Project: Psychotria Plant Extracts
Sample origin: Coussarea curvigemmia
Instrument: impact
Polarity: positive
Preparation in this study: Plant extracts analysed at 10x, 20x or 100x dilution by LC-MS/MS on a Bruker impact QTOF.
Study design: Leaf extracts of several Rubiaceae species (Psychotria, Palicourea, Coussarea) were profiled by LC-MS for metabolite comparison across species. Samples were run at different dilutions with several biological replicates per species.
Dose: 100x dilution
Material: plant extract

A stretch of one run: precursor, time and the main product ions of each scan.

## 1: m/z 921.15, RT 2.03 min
> 33 %: [921.01]
8–33 %: [321.58; 433.49; 543.39; 677.24; 789.13]
≤ 8 %: [166.85; 171.20; 230.34; 265.64; 277.68; 329.61; 330.60; 361.56; 402.42; 482.47; 545.36; 545.42; 563.37; 565.36; 669.06; 679.62]

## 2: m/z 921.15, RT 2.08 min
> 33 %: [921.01]
8–33 %: [565.35; 677.24; 789.13; 790.14]
≤ 8 %: [155.82; 206.04; 236.58; 319.60; 346.60; 434.12; 453.46; 482.56; 525.39; 627.77; 630.48; 655.23; 657.25; 731.17; 789.26; 823.78; 921.18]

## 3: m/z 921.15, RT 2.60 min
> 33 %: [921.01]
8–33 %: [677.24; 789.13; 790.13]
≤ 8 %: [165.86; 167.76; 190.75; 229.68; 264.59; 266.72; 291.62; 321.62; 328.62; 348.60; 360.54; 453.45; 565.34; 657.24; 657.29; 678.23; 789.19; 887.77]

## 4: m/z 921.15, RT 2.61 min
> 33 %: [921.01]
8–33 %: [565.35; 677.23; 789.13]
≤ 8 %: [227.68; 247.66; 250.64; 263.68; 342.55; 379.60; 431.48; 441.50; 452.43; 453.46; 584.36; 619.50; 623.57; 673.95; 678.23; 714.72; 790.13; 828.96]

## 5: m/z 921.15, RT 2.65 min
> 33 %: [921.01]
8–33 %: [565.35; 677.24; 789.13]
≤ 8 %: [147.29; 172.38; 202.35; 246.50; 250.64; 275.59; 320.57; 321.58; 443.44; 453.46; 454.46; 545.36; 563.35; 566.33; 566.36; 630.79; 704.45; 790.14]

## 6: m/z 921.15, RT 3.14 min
> 33 %: [921.01]
8–33 %: [677.24; 789.14]
≤ 8 %: [205.63; 230.64; 242.47; 257.70; 339.58; 362.52; 364.07; 406.60; 433.46; 453.45; 545.36; 565.35; 565.41; 634.50; 657.26; 660.97; 678.25; 787.74; 796.83]

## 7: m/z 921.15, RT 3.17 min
> 33 %: [921.01]
8–33 %: [565.35; 677.24]
≤ 8 %: [186.83; 191.78; 252.69; 368.58; 389.52; 433.46; 441.52; 453.47; 565.53; 657.25; 728.38; 743.91; 789.13; 789.22; 790.11; 807.12; 846.42; 918.67; 921.35]

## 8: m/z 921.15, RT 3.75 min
> 33 %: [921.01]
8–33 %: [453.46; 677.24; 789.13]
≤ 8 %: [210.64; 229.67; 248.66; 319.59; 389.51; 443.50; 565.35; 566.36; 567.33; 587.94; 657.26; 678.31; 767.09; 769.18; 790.13; 836.35; 896.30; 907.43]

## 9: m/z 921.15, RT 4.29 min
> 33 %: [921.01]
8–33 %: [675.25; 677.24; 789.13]
≤ 8 %: [236.71; 259.66; 319.59; 320.57; 341.57; 343.74; 391.53; 432.45; 453.46; 565.35; 570.37; 584.31; 593.60; 678.25; 696.50; 769.14; 786.19; 906.64]

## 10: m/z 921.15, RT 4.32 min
> 33 %: [921.01]
8–33 %: [565.34; 677.24; 789.13]
≤ 8 %: [114.43; 131.88; 212.69; 236.70; 273.30; 321.59; 399.38; 453.45; 566.34; 629.04; 656.64; 657.25; 678.23; 779.09; 790.10; 807.12; 821.80; 833.43]

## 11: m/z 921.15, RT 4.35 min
> 33 %: [921.01]
8–33 %: [677.24; 789.13]
≤ 8 %: [229.67; 230.68; 250.64; 258.37; 266.72; 321.58; 328.62; 331.61; 433.48; 454.44; 482.27; 565.34; 566.33; 671.96; 789.20; 790.14; 807.14; 825.79; 871.72]

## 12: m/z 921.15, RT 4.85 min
> 33 %: [921.01]
8–33 %: [250.64; 677.24; 789.14]
≤ 8 %: [167.75; 185.75; 230.68; 341.56; 450.95; 453.45; 523.39; 529.90; 542.91; 543.37; 544.84; 558.56; 565.34; 677.36; 679.22; 823.59; 919.58; 920.85]

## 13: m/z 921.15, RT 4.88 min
> 33 %: [921.01]
8–33 %: [677.24]
≤ 8 %: [175.80; 236.69; 241.71; 250.66; 295.35; 321.58; 341.56; 431.49; 433.48; 471.45; 543.37; 545.39; 566.33; 657.25; 677.36; 695.22; 769.15; 789.13; 790.14; 807.13]

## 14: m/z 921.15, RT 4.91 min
> 33 %: [921.01]
8–33 %: [175.80; 565.34; 566.33; 677.23; 678.23; 789.13]
≤ 8 %: [201.35; 330.60; 341.57; 342.53; 433.46; 441.44; 451.47; 474.44; 643.22; 665.29; 790.14; 808.17; 843.90; 906.82; 921.48]

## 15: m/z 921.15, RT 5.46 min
> 33 %: [921.01]
8–33 %: [677.24; 789.14]
≤ 8 %: [238.70; 319.58; 331.62; 338.65; 411.50; 431.46; 441.51; 453.31; 454.45; 545.35; 565.36; 575.36; 675.26; 789.25; 790.12; 868.20; 918.56; 920.92; 921.15]

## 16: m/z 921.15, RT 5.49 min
> 33 %: [921.01]
8–33 %: [433.46; 565.35; 677.24; 789.13]
≤ 8 %: [120.65; 247.66; 271.64; 304.48; 321.59; 339.56; 342.54; 545.36; 564.34; 565.58; 566.36; 583.34; 679.24; 743.23; 790.13; 808.37; 910.37]

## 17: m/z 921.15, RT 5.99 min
> 33 %: [921.01]
8–33 %: [677.24; 789.13]
≤ 8 %: [94.91; 111.85; 319.58; 329.61; 445.58; 453.46; 454.45; 533.92; 543.37; 545.25; 552.27; 563.37; 565.34; 567.35; 655.27; 675.21; 710.30; 750.35; 921.14]

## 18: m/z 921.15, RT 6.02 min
> 33 %: [921.01]
8–33 %: [565.35; 677.24; 789.14]
≤ 8 %: [165.85; 320.57; 328.60; 362.52; 412.50; 433.47; 435.73; 474.43; 566.35; 570.04; 585.32; 657.25; 657.30; 678.29; 704.34; 736.32; 790.13; 921.21]

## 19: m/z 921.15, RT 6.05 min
> 33 %: [921.01]
8–33 %: [565.35; 677.23; 678.22; 789.12]
≤ 8 %: [179.79; 240.28; 254.69; 323.93; 330.60; 344.54; 433.49; 451.47; 473.44; 549.76; 566.35; 621.77; 622.20; 675.25; 678.26; 789.27; 815.96]

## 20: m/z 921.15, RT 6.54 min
> 33 %: [921.01]
8–33 %: [565.35; 677.24; 789.13]
≤ 8 %: [134.86; 163.97; 236.70; 247.66; 249.58; 302.75; 319.60; 414.48; 453.45; 515.40; 616.46; 657.26; 675.26; 678.24; 687.34; 787.22; 822.90; 921.41]

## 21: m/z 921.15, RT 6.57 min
> 33 %: [921.01]
8–33 %: [565.36; 677.24; 789.13]
≤ 8 %: [229.67; 254.69; 321.58; 341.58; 389.50; 404.73; 433.47; 453.46; 463.07; 479.57; 545.53; 578.52; 657.25; 658.27; 678.25; 711.47; 769.19; 814.79]

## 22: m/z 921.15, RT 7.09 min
> 33 %: [921.01]
8–33 %: [677.23; 789.13]
≤ 8 %: [180.83; 244.77; 250.63; 306.49; 313.23; 321.58; 348.58; 360.64; 432.48; 565.35; 655.24; 657.26; 746.98; 758.71; 789.32; 790.13; 812.31; 880.76; 921.13]

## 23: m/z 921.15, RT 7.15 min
> 33 %: [921.01]
8–33 %: [789.13]
≤ 8 %: [117.33; 123.90; 146.87; 238.70; 321.58; 345.14; 353.69; 413.49; 433.47; 453.54; 545.37; 545.99; 568.38; 653.01; 677.24; 707.89; 743.73; 773.99; 788.97; 790.12]

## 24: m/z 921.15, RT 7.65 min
> 33 %: [921.01]
8–33 %: [545.35; 565.35; 677.24; 789.13]
≤ 8 %: [107.85; 170.91; 226.75; 342.54; 453.47; 454.52; 502.75; 528.20; 545.44; 566.33; 588.15; 632.51; 657.26; 678.22; 751.90; 769.13; 795.26]

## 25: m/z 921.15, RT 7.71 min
> 33 %: [921.01]
8–33 %: [789.14]
≤ 8 %: [175.79; 194.91; 250.63; 250.65; 258.69; 321.58; 452.43; 453.47; 454.44; 556.35; 563.36; 565.36; 566.34; 586.64; 657.25; 677.24; 781.34; 787.73; 790.15; 834.39]

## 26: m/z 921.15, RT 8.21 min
> 33 %: [921.01]
8–33 %: [321.58; 622.54; 677.24; 789.13]
≤ 8 %: [96.03; 212.74; 299.61; 340.56; 341.55; 423.06; 473.43; 563.35; 565.34; 655.29; 657.26; 657.96; 660.07; 662.65; 720.13; 736.83; 762.67]

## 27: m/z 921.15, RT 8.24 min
> 33 %: [921.01]
8–33 %: [232.68; 565.34; 675.26; 677.23; 678.25; 789.13; 789.20]
≤ 8 %: [146.19; 245.67; 321.58; 321.60; 389.53; 451.46; 455.45; 545.37; 547.27; 615.44; 656.26; 678.21; 823.18; 838.40]

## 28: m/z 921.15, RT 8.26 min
> 33 %: [921.01]
8–33 %: [453.46; 565.34; 677.24; 789.13]
≤ 8 %: [175.79; 256.69; 283.72; 337.57; 342.55; 362.54; 413.49; 433.47; 482.46; 566.34; 663.01; 678.23; 679.24; 722.28; 790.13; 790.16; 920.79]

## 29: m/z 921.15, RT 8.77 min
> 33 %: [921.01]
8–33 %: [789.13]
≤ 8 %: [155.82; 166.44; 175.84; 179.21; 185.83; 207.60; 212.68; 321.57; 340.55; 341.47; 351.61; 456.86; 523.41; 541.14; 544.36; 565.34; 565.44; 566.32; 657.26; 807.12]

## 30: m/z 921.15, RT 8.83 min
> 33 %: [921.01]
8–33 %: [545.37; 677.24; 789.14]
≤ 8 %: [229.68; 291.38; 321.57; 322.60; 339.58; 413.49; 433.47; 449.49; 459.77; 474.42; 510.66; 555.77; 565.35; 657.25; 675.06; 678.20; 743.40; 758.94]

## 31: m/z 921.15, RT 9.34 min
> 33 %: [921.01]
8–33 %: [677.23; 789.13]
≤ 8 %: [131.50; 171.57; 199.32; 208.74; 254.69; 287.04; 351.56; 413.49; 454.44; 500.59; 522.22; 565.35; 593.11; 646.09; 677.59; 680.44; 784.47; 790.13; 896.98]

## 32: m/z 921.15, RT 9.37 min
> 33 %: [921.01]
8–33 %: [677.24; 789.13]
≤ 8 %: [178.81; 210.74; 247.66; 258.68; 319.59; 340.58; 342.55; 397.03; 404.70; 500.45; 525.41; 565.41; 628.60; 677.45; 679.23; 743.86; 758.82; 790.14; 921.40]

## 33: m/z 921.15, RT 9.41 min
> 33 %: [921.00]
8–33 %: [435.00; 566.35; 677.24; 789.13]
≤ 8 %: [134.85; 260.64; 269.68; 276.80; 288.68; 494.60; 531.14; 545.36; 565.35; 571.52; 589.06; 648.49; 730.07; 783.93; 790.12; 795.99; 825.71]

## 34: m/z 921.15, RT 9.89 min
> 33 %: [921.01]
8–33 %: [453.46; 677.24; 789.13]
≤ 8 %: [133.84; 206.79; 210.60; 229.67; 245.66; 297.60; 339.57; 348.59; 408.79; 433.47; 434.50; 460.52; 565.35; 653.27; 725.94; 795.47; 806.30; 918.01]

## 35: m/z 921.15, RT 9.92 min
> 33 %: [921.01]
8–33 %: [453.46; 565.37; 789.13]
≤ 8 %: [140.67; 158.66; 167.76; 238.69; 247.66; 299.60; 341.56; 372.56; 433.47; 525.43; 566.32; 566.37; 624.56; 651.57; 677.24; 719.91; 790.15; 794.29]

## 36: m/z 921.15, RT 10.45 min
> 33 %: [921.01]
8–33 %: [677.24; 789.13]
≤ 8 %: [139.77; 253.94; 278.67; 312.48; 319.59; 321.57; 362.54; 403.52; 538.25; 565.35; 581.15; 586.32; 678.23; 693.00; 789.19; 800.89; 813.79; 814.48; 907.90]

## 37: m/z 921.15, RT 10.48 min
> 33 %: [921.01]
8–33 %: [677.24; 789.13]
≤ 8 %: [159.84; 247.66; 301.23; 321.58; 341.57; 342.56; 433.47; 472.44; 523.38; 555.29; 565.34; 597.75; 761.36; 767.35; 784.92; 788.90; 799.72; 863.42; 875.97]

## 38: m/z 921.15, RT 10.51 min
> 33 %: [921.01]
8–33 %: [565.35; 789.14]
≤ 8 %: [155.81; 247.67; 259.64; 266.64; 321.58; 321.61; 325.95; 341.51; 404.71; 453.45; 510.61; 566.32; 657.26; 678.25; 748.89; 767.65; 790.15; 900.11; 918.19]

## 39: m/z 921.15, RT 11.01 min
> 33 %: [921.01]
8–33 %: [565.35; 566.33; 677.24; 789.14]
≤ 8 %: [237.70; 247.66; 250.64; 267.71; 319.59; 390.56; 470.66; 500.27; 541.16; 573.43; 674.58; 676.56; 678.23; 678.31; 736.87; 789.97; 920.89]

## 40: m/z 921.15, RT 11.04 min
> 33 %: [921.01]
8–33 %: [321.58; 565.35; 677.23; 789.13]
≤ 8 %: [319.60; 343.87; 390.60; 433.47; 453.45; 506.13; 566.65; 575.14; 637.26; 649.06; 679.46; 709.38; 723.53; 772.01; 790.14; 886.44; 920.87]

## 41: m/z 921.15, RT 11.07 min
> 33 %: [921.01]
8–33 %: [453.46; 677.25]
≤ 8 %: [158.80; 185.04; 194.73; 245.68; 256.68; 319.60; 321.58; 349.61; 353.53; 391.13; 430.48; 549.35; 565.35; 677.05; 679.23; 747.87; 789.13; 789.26; 806.33]

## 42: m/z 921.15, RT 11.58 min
> 33 %: [921.01]
8–33 %: [677.23; 789.13]
≤ 8 %: [141.02; 175.80; 226.71; 248.64; 321.59; 339.58; 454.48; 532.28; 611.65; 620.02; 638.13; 647.07; 665.38; 699.01; 736.46; 757.66; 775.29; 792.71; 855.99]

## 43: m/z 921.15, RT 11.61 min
> 33 %: [921.01]
8–33 %: [453.46; 677.24; 789.13; 790.14]
≤ 8 %: [311.93; 341.59; 362.53; 405.52; 413.48; 431.49; 454.45; 545.38; 565.35; 622.14; 657.25; 676.24; 766.84; 767.43; 846.99; 869.20; 921.42]

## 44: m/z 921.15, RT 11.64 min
> 33 %: [921.01]
8–33 %: [789.14]
≤ 8 %: [226.74; 238.70; 258.68; 259.14; 259.69; 319.58; 321.59; 349.94; 374.61; 433.48; 452.45; 545.35; 546.37; 657.25; 677.24; 705.92; 719.10; 790.13; 919.35; 921.13]

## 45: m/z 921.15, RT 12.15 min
> 33 %: [921.01]
8–33 %: [226.70; 433.48; 524.57; 566.32; 671.21; 677.23; 789.14; 790.14]
≤ 8 %: [269.61; 288.91; 319.59; 446.41; 453.45; 580.47; 624.49; 675.99; 695.22; 750.05; 769.11; 847.71; 850.03]

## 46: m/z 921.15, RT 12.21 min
> 33 %: [921.00]
8–33 %: [312.54; 321.58; 341.56; 789.13]
≤ 8 %: [98.76; 159.79; 160.84; 184.66; 238.70; 298.82; 314.77; 454.44; 525.39; 539.51; 563.37; 565.34; 599.49; 654.01; 657.30; 704.18; 806.17]

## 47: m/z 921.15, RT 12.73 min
> 33 %: [921.01]
8–33 %: [131.51; 156.43; 226.70; 243.68; 265.67; 378.77; 451.47; 545.37; 565.34; 677.24; 789.14; 919.28]
≤ 8 %: [139.01; 165.08; 174.95; 258.69; 364.69; 525.36; 675.26; 764.23; 791.12]

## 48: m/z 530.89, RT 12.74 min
> 33 %: [530.81]
8–33 %: [94.92; 226.70; 275.94; 342.75; 457.95]
≤ 8 %: [221.90; 222.89; 230.94; 266.98; 341.48; 377.03; 415.60; 490.77; 514.39; 529.32]

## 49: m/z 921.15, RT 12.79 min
> 33 %: [921.00]
8–33 %: [226.70; 430.44; 433.46; 565.35; 673.57; 675.27; 677.23; 737.60; 789.12]
≤ 8 %: [136.86; 158.80; 296.95; 309.71; 380.48; 433.49; 450.87; 455.46; 563.33; 566.34; 638.89; 650.27]

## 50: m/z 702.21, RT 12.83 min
> 33 %: [158.79; 226.70]
8–33 %: [289.62; 362.54; 370.76; 559.41]
≤ 8 %: [102.22; 135.93; 171.07; 227.71; 232.94; 243.61; 277.34; 294.62; 310.86; 353.90; 408.80; 501.78; 584.25; 632.83; 636.61; 642.08]

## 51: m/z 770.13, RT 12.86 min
> 33 %: [226.70]
8–33 %: [120.28; 146.93; 158.79; 184.22; 190.97; 214.75; 227.70; 291.57; 294.61; 298.61; 318.80; 362.53; 427.40; 431.44; 458.47; 515.89; 568.72; 589.74; 669.71; 765.69; 767.14]

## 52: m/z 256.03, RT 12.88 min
> 33 %: [255.99]
8–33 %: [101.98; 113.97; 115.98; 123.98; 129.98; 138.96; 144.93; 145.99; 218.24]
≤ 8 %: [99.97; 110.96; 114.97; 120.97; 142.97; 195.89; 198.31; 199.98; 213.98; 214.99; 229.03; 237.80]

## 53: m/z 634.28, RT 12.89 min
> 33 %: [158.79; 226.70]
8–33 %: [128.28; 172.15; 227.71; 236.89; 274.71; 294.62; 295.63; 304.42; 362.53; 396.46; 406.39; 430.44; 580.21; 631.84; 632.11; 632.42; 632.48; 632.77; 634.26; 634.44]

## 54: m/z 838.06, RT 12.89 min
> 33 %: [226.70]
8–33 %: [107.88; 109.42; 156.93; 158.79; 159.79; 179.98; 227.71; 242.69; 286.88; 294.62; 362.53; 363.55; 364.50; 368.54; 430.44; 432.45; 501.80; 631.75; 806.64; 836.53; 838.33]

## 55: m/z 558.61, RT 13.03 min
> 33 %: [558.52]
8–33 %: [152.82; 358.20; 529.70; 547.06; 548.51; 558.77]
≤ 8 %: [129.13; 141.40; 165.15; 258.83; 264.61; 278.86; 284.92; 314.86; 330.86; 356.75; 357.76; 450.44; 514.79; 542.50; 549.03]

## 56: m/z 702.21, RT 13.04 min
> 33 %: [226.71]
8–33 %: [140.82; 158.73; 158.79; 362.54; 366.50; 500.79; 594.74; 634.70; 677.03; 678.38; 687.96]
≤ 8 %: [159.80; 227.71; 230.81; 299.59; 362.45; 511.76; 636.62; 665.20; 672.68; 699.73]

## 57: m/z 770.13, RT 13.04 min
> 33 %: [158.79; 226.71]
8–33 %: [115.08; 116.97; 127.84; 128.23; 136.42; 225.85; 292.82; 362.53; 364.50; 430.44; 480.69; 498.37; 500.79; 584.29; 660.12; 699.68; 705.98; 737.70; 738.17; 744.71]

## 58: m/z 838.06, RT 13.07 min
> 33 %: [226.71; 362.53]
8–33 %: [109.36; 158.79; 201.41; 227.71; 284.71; 294.62; 302.59; 362.44; 364.53; 430.45; 431.44; 443.72]
≤ 8 %: [105.96; 140.26; 255.66; 295.62; 347.95; 426.52; 499.66; 837.70]

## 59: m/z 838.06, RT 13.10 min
> 33 %: [158.79; 226.70]
8–33 %: [294.62; 362.53; 430.45; 498.37]
≤ 8 %: [120.97; 156.80; 227.71; 239.91; 239.95; 242.80; 265.83; 296.96; 364.52; 389.46; 436.70; 570.59; 620.24; 700.80; 829.15; 838.23]

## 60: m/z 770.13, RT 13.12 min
> 33 %: [226.71]
8–33 %: [130.93; 133.24; 152.54; 158.79; 162.76; 222.06; 294.62; 362.55; 370.83; 372.82; 431.80; 434.77; 437.71; 456.39; 570.64; 576.50; 582.63; 590.76; 624.73; 745.36]
≤ 8 %: [300.89]

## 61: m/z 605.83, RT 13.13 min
> 33 %: [602.79; 605.74]
8–33 %: [226.71; 265.68; 603.80; 604.09; 605.86]
≤ 8 %: [203.87; 204.87; 209.88; 249.75; 298.59; 300.89; 320.62; 440.67; 517.06; 603.43; 603.68; 603.96; 604.26; 606.03; 606.13]

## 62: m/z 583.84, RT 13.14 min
> 33 %: [583.75]
8–33 %: [328.88; 515.79; 582.26]
≤ 8 %: [132.95; 220.90; 291.75; 302.88; 304.92; 308.83; 312.59; 326.88; 362.53; 384.76; 497.80; 512.84; 514.78; 516.79; 518.71; 571.40; 580.87; 581.09]

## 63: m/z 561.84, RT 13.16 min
> 33 %: [558.81; 559.81; 561.76]
8–33 %: [514.79; 558.91]
≤ 8 %: [158.79; 243.68; 282.82; 298.59; 349.57; 376.10; 392.69; 400.84; 476.80; 500.81; 515.80; 525.00; 557.84; 558.76; 559.52; 561.82; 562.04]
